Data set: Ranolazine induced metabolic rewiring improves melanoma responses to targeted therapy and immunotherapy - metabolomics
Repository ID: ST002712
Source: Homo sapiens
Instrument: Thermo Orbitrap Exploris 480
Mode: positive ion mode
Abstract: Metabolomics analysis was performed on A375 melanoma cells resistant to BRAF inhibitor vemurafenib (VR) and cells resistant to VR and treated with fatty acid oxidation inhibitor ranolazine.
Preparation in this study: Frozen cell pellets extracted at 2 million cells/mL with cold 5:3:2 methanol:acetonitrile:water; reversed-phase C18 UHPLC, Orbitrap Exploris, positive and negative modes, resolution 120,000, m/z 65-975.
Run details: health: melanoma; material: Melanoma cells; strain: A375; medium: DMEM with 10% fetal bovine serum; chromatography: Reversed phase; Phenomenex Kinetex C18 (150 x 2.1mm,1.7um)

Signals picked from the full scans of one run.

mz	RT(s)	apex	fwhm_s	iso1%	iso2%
201.149	27	5.6e4	33	-	-
136.076	28	5.9e4	35	-	-
171.101	29	6.6e4	2	-	-
227.410	29	9.8e4	5	-	-
98.510	29	5.2e4	15	-	-
167.977	29	4.4e4	11	-	-
114.526	30	5.6e4	7	-	-
146.081	30	5.6e4	34	-	-
391.284	30	5.8e4	34	-	-
98.514	30	5.1e4	5	-	-
435.295	30	4.7e4	32	-	-
236.939	30	9.8e4	21	-	-
171.101	30	5.7e4	2	-	-
111.081	30	4.6e4	28	-	-
208.131	30	4.5e4	22	-	-
610.184	30	4.5e4	22	-	-
255.196	31	5.4e4	30	-	-
97.534	33	5.2e4	16	-	-
171.102	33	6.5e4	5	-	-
110.522	33	1.9e5	5	-	-
123.044	33	4.7e4	32	-	-
160.133	34	7.8e4	32	-	-
90.028	34	5.0e4	1	-	-
156.066	34	4.7e4	14	-	-
90.507	35	4.6e5	5	-	-
83.037	35	4.4e5	1	-	-
94.545	35	8.9e4	2	-	-
143.040	35	3.8e5	2	-	-
176.013	35	2.4e5	2	-	-
120.024	35	1.7e5	2	-	-
148.019	35	1.5e5	2	-	-
172.018	35	1.3e5	4	-	-
198.001	35	8.7e4	10	-	-
199.029	35	7.3e4	2	-	-
106.992	35	5.3e4	2	-	-
84.960	35	4.5e4	26	-	-
100.011	35	1.8e5	2	-	-
207.985	35	1.4e5	2	-	-
91.006	35	1.1e5	2	-	-
111.519	35	9.8e4	2	-	-
103.050	35	7.4e4	21	-	-
102.013	35	7.3e4	2	-	-
179.990	35	4.8e4	2	-	-
185.983	36	1.0e5	2	-	-
91.045	36	1.0e5	2	-	-
255.939	36	6.7e4	2	-	-
215.993	36	6.5e4	1	-	-
103.053	36	6.0e4	1	-	-
156.051	36	5.5e4	2	-	-
227.945	36	5.3e4	1	-	-
71.029	36	9.0e5	2	-	-
74.032	36	7.7e5	1	-	-
110.009	36	6.8e5	2	6	14
128.019	36	6.6e5	2	13	16
102.553	36	6.2e5	2	-	-
123.040	36	5.6e5	2	-	-
74.033	36	3.2e5	1	-	-
152.036	36	2.8e5	2	-	-
89.545	36	2.5e5	2	-	-
82.014	36	1.4e5	2	-	-
97.552	36	1.3e5	2	-	-
100.025	36	1.3e5	2	-	-
97.053	36	1.3e5	2	-	-
72.028	36	1.1e5	2	-	-
250.960	36	1.1e5	2	-	-
97.055	36	1.1e5	2	-	-
233.618	36	9.3e4	1	-	-
103.552	36	8.5e4	2	-	-
84.038	36	7.6e4	2	-	-
242.000	36	7.2e4	1	-	-
242.623	36	6.8e4	2	-	-
82.039	36	6.3e4	1	-	-
168.051	36	5.8e4	2	-	-
74.531	36	9.7e5	2	-	-
74.032	36	7.2e5	2	-	-
83.039	36	6.0e5	2	-	-
95.044	36	4.7e5	2	-	-
94.546	36	4.7e5	2	-	-
94.547	36	2.8e5	2	-	-
91.542	36	1.8e5	2	-	-
169.046	36	1.2e5	2	-	-
71.529	36	9.6e4	2	-	-
111.010	36	8.7e4	2	-	-
125.038	36	7.7e4	2	-	-
85.045	36	7.6e4	2	-	-
141.051	36	7.1e4	2	-	-
265.016	36	7.1e4	1	-	-
147.113	36	6.2e5	2	-	-
325.161	36	6.8e4	1	-	-
204.957	37	7.1e5	2	14	13
236.907	37	1.4e5	2	-	-
408.919	37	8.4e5	2	13	14
340.932	37	7.8e5	2	13	17
476.907	37	5.8e5	2	17	20
544.894	37	5.6e5	2	21	-
304.894	37	3.4e5	2	-	-
748.857	37	2.9e5	2	-	-
440.869	37	2.3e5	2	-	-
372.882	37	1.9e5	1	-	-
156.042	37	1.4e5	2	-	-
220.935	37	1.2e5	1	-	-
612.882	37	5.0e5	2	21	-
680.869	37	4.2e5	2	20	-
725.860	37	3.3e5	2	35	-
156.077	37	3.1e5	4	-	-
793.848	37	2.9e5	1	33	-
657.873	37	2.4e5	2	35	-
884.831	37	2.3e5	2	-	-
298.187	37	2.0e5	2	-	-
895.829	37	2.0e5	2	-	-
861.835	37	1.8e5	1	58	-
929.822	37	1.7e5	1	-	-
760.355	37	1.4e5	1	99	-
699.853	37	1.3e5	1	-	-
673.847	37	1.2e5	1	-	-
467.102	37	1.1e5	2	-	-
733.848	37	1.1e5	1	-	-
835.829	37	1.1e5	1	-	-
767.842	37	8.5e4	1	-	-
628.858	37	8.1e4	1	-	-
196.073	37	6.8e4	1	-	-
78.096	38	9.3e5	1	-	-
759.854	38	3.5e5	2	38	-
353.266	38	2.9e5	3	-	-
567.390	38	2.7e5	2	-	-
691.866	38	2.7e5	2	45	-
816.844	38	2.6e5	2	-	-
827.841	38	2.3e5	2	54	-
193.131	38	2.0e5	3	-	-
963.815	38	2.0e5	1	-	-
288.922	38	2.0e5	1	-	-
493.202	38	1.9e5	3	-	-
305.245	38	1.4e5	2	-	-
319.224	38	1.4e5	2	-	-
665.861	38	1.4e5	1	-	-
167.079	38	1.3e5	3	-	-
741.835	38	1.3e5	1	-	-
531.014	38	1.3e5	1	-	-
178.084	38	1.2e5	2	-	-
208.094	38	1.1e5	2	-	-
256.962	38	6.9e4	2	-	-
696.846	38	6.3e4	1	-	-
948.807	38	9.0e5	1	25	-
907.328	38	8.1e5	1	143	-
941.321	38	7.5e5	1	61	-
745.346	38	5.5e5	1	67	-
752.831	38	4.9e5	1	-	-
677.359	38	4.8e5	1	100	-
820.818	38	4.1e5	1	-	-
140.068	38	3.8e5	3	-	-
74.319	38	3.7e5	1	-	-
643.365	38	3.7e5	2	74	-
100.759	38	3.4e5	1	-	-
81.874	38	2.9e5	1	-	-
181.084	38	2.5e5	3	-	-
532.895	38	2.5e5	1	-	-
89.428	38	2.5e5	1	-	-
270.978	38	2.2e5	2	-	-
185.115	38	2.1e5	3	-	-
167.068	38	1.6e5	3	-	-
609.371	38	1.6e5	1	-	-
139.048	38	1.6e5	3	-	-
246.156	38	1.6e5	1	-	-
277.214	38	1.3e5	2	-	-
707.841	38	1.3e5	1	-	-
952.819	38	1.3e5	1	-	-
321.240	38	1.2e5	2	-	-
843.816	38	1.2e5	1	-	-
775.828	38	1.1e5	1	-	-
245.078	38	1.0e5	1	-	-
896.330	38	9.7e4	1	-	-
165.063	38	9.4e4	1	-	-
749.858	38	8.8e4	2	-	-
869.822	38	8.5e4	1	-	-
259.064	38	7.9e4	2	-	-
601.384	38	9.4e5	1	-	-
854.812	38	9.3e5	1	16	-
608.869	38	9.0e5	1	-	-
174.938	38	8.8e5	2	-	-
85.651	38	8.3e5	2	-	-
711.352	38	7.3e5	1	70	-
922.800	38	6.2e5	1	-	-
93.205	38	6.0e5	1	-	-
779.340	38	6.0e5	1	72	-
881.322	38	5.3e5	1	66	-
166.084	38	4.6e5	3	-	-
684.844	38	4.2e5	1	-	-
915.315	38	3.8e5	1	80	-
72.081	38	3.4e5	2	-	-
888.806	38	3.1e5	1	-	-
227.410	38	2.8e5	6	-	-
195.099	38	2.7e5	3	-	-
234.181	38	2.7e5	2	-	-
949.309	38	2.7e5	1	82	-
89.107	38	2.4e5	3	-	-
66.765	38	2.0e5	1	-	-
956.793	38	1.8e5	1	-	-
152.068	38	1.8e5	3	-	-
293.209	38	1.7e5	3	-	-
182.115	38	1.7e5	3	-	-
616.857	38	1.6e5	1	-	-
801.835	38	1.5e5	2	-	-
185.042	38	1.5e5	3	-	-
75.207	38	1.1e5	1	-	-
192.099	38	1.0e5	2	-	-
304.261	39	4.2e5	3	-	-
383.204	39	3.7e5	3	-	-
135.003	39	3.4e5	3	-	-
210.089	39	3.2e5	3	-	-
278.245	39	3.2e5	2	-	-
178.059	39	2.0e5	3	-	-
122.925	39	1.9e5	1	-	-
394.874	39	1.6e5	1	-	-
200.081	39	1.6e5	3	-	-
209.115	39	1.5e5	2	-	-
278.923	39	7.0e5	1	-	-
106.951	39	6.8e5	2	-	-
227.408	39	6.5e5	4	-	-
248.891	39	6.1e5	1	-	-
186.912	39	4.6e5	1	-	-
181.095	39	3.8e5	3	-	-
197.101	39	7.2e5	1	-	-
210.888	39	9.3e5	1	-	-
224.865	39	8.9e5	1	-	-
203.053	39	6.4e5	1	-	-
150.932	39	6.3e5	1	-	-
208.131	39	4.9e5	3	-	-
484.789	39	4.6e5	2	-	-
222.147	39	3.1e5	2	-	-
150.014	39	2.1e5	1	-	-
210.110	39	1.7e5	3	-	-
268.894	40	4.3e5	1	-	-
112.896	40	3.3e5	1	-	-
606.570	40	9.8e5	1	-	-
272.795	40	9.8e5	1	-	-
238.863	40	9.6e5	2	-	-
546.614	40	9.5e5	1	-	-
572.637	40	9.5e5	1	-	-
200.859	40	9.4e5	1	-	-
388.712	40	9.1e5	1	-	-
400.759	40	8.9e5	2	-	-
574.635	40	8.5e5	1	-	-
296.821	40	8.3e5	2	-	-
550.608	40	8.0e5	1	-	-
270.798	40	7.8e5	1	-	-
260.815	40	7.7e5	1	-	-
318.773	40	7.6e5	1	-	-
330.753	40	7.3e5	1	-	-
390.709	40	7.0e5	1	-	-
632.593	40	6.9e5	1	-	-
608.567	40	6.7e5	1	-	-
448.668	40	6.6e5	1	-	-
434.738	40	6.5e5	2	-	-
630.596	40	6.4e5	1	-	-
342.800	40	6.3e5	2	-	-
446.671	40	6.3e5	1	-	-
298.818	40	5.9e5	2	-	-
316.824	40	5.9e5	2	-	-
782.443	40	5.6e5	1	-	-
506.626	40	5.5e5	1	-	-
690.552	40	5.5e5	1	-	-
318.821	40	5.4e5	5	-	-
486.658	40	5.3e5	1	-	-
664.528	40	5.3e5	1	-	-
414.736	40	5.3e5	2	-	-
666.525	40	5.1e5	1	-	-
354.780	40	5.0e5	2	-	-
604.573	40	5.0e5	1	-	-
356.777	40	4.9e5	2	-	-
576.632	40	4.8e5	1	-	-
692.549	40	4.7e5	1	-	-
504.629	40	4.6e5	1	-	-
610.564	40	4.6e5	1	-	-
332.750	40	4.5e5	1	-	-
412.739	40	4.5e5	1	-	-
386.715	40	4.5e5	1	-	-
284.841	40	4.3e5	2	-	-
474.691	40	4.2e5	1	-	-
634.590	40	4.2e5	1	-	-
688.555	40	4.1e5	1	-	-
552.605	40	4.1e5	1	-	-
274.792	40	4.0e5	1	-	-
494.646	40	4.0e5	1	-	-
518.673	40	3.9e5	1	-	-
530.653	40	3.9e5	1	-	-
214.836	40	3.9e5	1	-	-
570.641	40	3.8e5	1	-	-
564.585	40	3.8e5	1	-	-
588.612	40	3.8e5	1	-	-
432.741	40	3.7e5	2	-	-
200.907	40	3.6e5	5	-	-
328.756	40	3.6e5	1	-	-
450.665	40	3.6e5	1	-	-
142.901	40	3.5e5	1	-	-
780.445	40	3.5e5	1	-	-
598.661	40	3.4e5	2	-	-
656.620	40	3.3e5	1	-	-
508.623	40	3.2e5	1	-	-
532.650	40	3.2e5	1	-	-
212.839	40	3.1e5	1	-	-
274.839	40	3.1e5	2	-	-
240.860	40	3.0e5	2	-	-
662.531	40	2.9e5	1	-	-
392.706	40	2.9e5	1	-	-
590.609	40	2.8e5	1	-	-
544.617	40	2.7e5	1	-	-
706.526	40	2.6e5	1	-	-
624.541	40	2.6e5	1	-	-
562.588	40	2.6e5	1	-	-
444.674	40	2.6e5	1	-	-
416.733	40	2.6e5	1	-	-
648.567	40	2.4e5	1	-	-
566.582	40	2.4e5	1	-	-
646.570	40	2.2e5	1	-	-
704.529	40	2.2e5	1	-	-
748.510	40	2.1e5	1	-	-
358.774	40	2.0e5	1	-	-
596.664	40	2.0e5	2	-	-
628.599	40	1.9e5	1	-	-
538.706	40	1.9e5	5	-	-
650.565	40	1.8e5	1	-	-
750.507	40	1.8e5	1	-	-
636.587	40	1.8e5	1	-	-
528.656	40	1.7e5	2	-	-
402.756	40	1.6e5	4	-	-
534.647	40	1.5e5	1	-	-
257.949	40	1.4e5	2	-	-
586.615	40	1.2e5	1	-	-
260.862	40	9.6e5	5	-	-
150.112	40	6.6e5	1	-	-
158.922	40	6.0e5	6	-	-
374.783	40	4.9e5	2	-	-
378.777	40	3.4e5	2	-	-
134.118	40	2.7e5	1	-	-
496.738	40	2.6e5	4	-	-
178.009	40	2.6e5	2	-	-
249.983	40	2.2e5	1	-	-
320.818	40	2.1e5	2	-	-
147.076	40	1.9e5	1	-	-
276.836	40	1.8e5	4	-	-
199.991	40	1.7e5	1	-	-
124.938	40	1.6e5	5	-	-
202.904	40	1.4e5	5	-	-
692.596	40	1.3e5	2	-	-
166.107	40	1.1e5	1	-	-
169.986	40	9.6e4	1	-	-
137.071	40	8.5e5	1	-	-
214.006	40	6.5e5	2	-	-
120.066	40	5.8e5	1	-	-
90.055	40	5.7e5	2	-	-
271.965	40	5.1e5	1	-	-
311.983	40	4.6e5	2	-	-
130.050	40	3.6e5	3	-	-
333.965	40	3.1e5	1	-	-
164.029	40	3.0e5	1	-	-
358.821	40	2.8e5	5	-	-
170.042	40	2.8e5	2	-	-
210.134	40	2.7e5	1	-	-
102.055	40	2.6e5	24	-	-
290.001	40	2.4e5	1	-	-
336.839	40	2.1e5	2	-	-
391.924	40	2.1e5	1	-	-
74.096	40	1.9e5	2	-	-
273.962	40	1.8e5	1	-	-
580.721	40	1.8e5	5	-	-
113.000	40	1.4e5	1	-	-
453.924	40	1.3e5	1	-	-
542.699	40	1.1e5	1	-	-
592.653	40	1.0e5	4	-	-
378.824	41	2.3e5	5	-	-
212.043	41	1.6e5	1	-	-
380.821	41	1.6e5	5	-	-
476.736	41	1.2e5	4	-	-
582.765	41	8.3e4	1	-	-
115.039	41	7.5e4	1	-	-
157.026	41	7.1e4	1	-	-
560.783	41	6.7e4	1	-	-
445.120	41	6.2e4	1	-	-
133.080	41	8.2e5	1	-	-
121.065	41	6.1e5	3	-	-
84.081	41	2.7e5	2	-	-
299.062	41	1.8e5	2	-	-
100.989	41	1.4e5	2	-	-
636.635	41	1.3e5	4	-	-
335.064	41	1.1e5	1	-	-
464.803	41	1.1e5	4	-	-
297.082	41	8.0e5	2	-	-
664.117	41	5.1e5	1	-	-
686.099	41	4.0e5	1	-	-
87.081	41	2.6e5	2	-	-
101.096	41	1.1e5	2	-	-
298.082	42	1.7e5	2	-	-
162.076	42	1.6e5	1	-	-
102.128	42	9.8e5	1	-	-
450.032	42	9.4e5	1	-	-
113.116	42	9.4e5	1	-	-
307.083	42	9.3e5	1	-	-
170.081	42	9.2e5	1	-	-
493.996	42	7.8e5	1	-	-
431.996	42	7.8e5	1	-	-
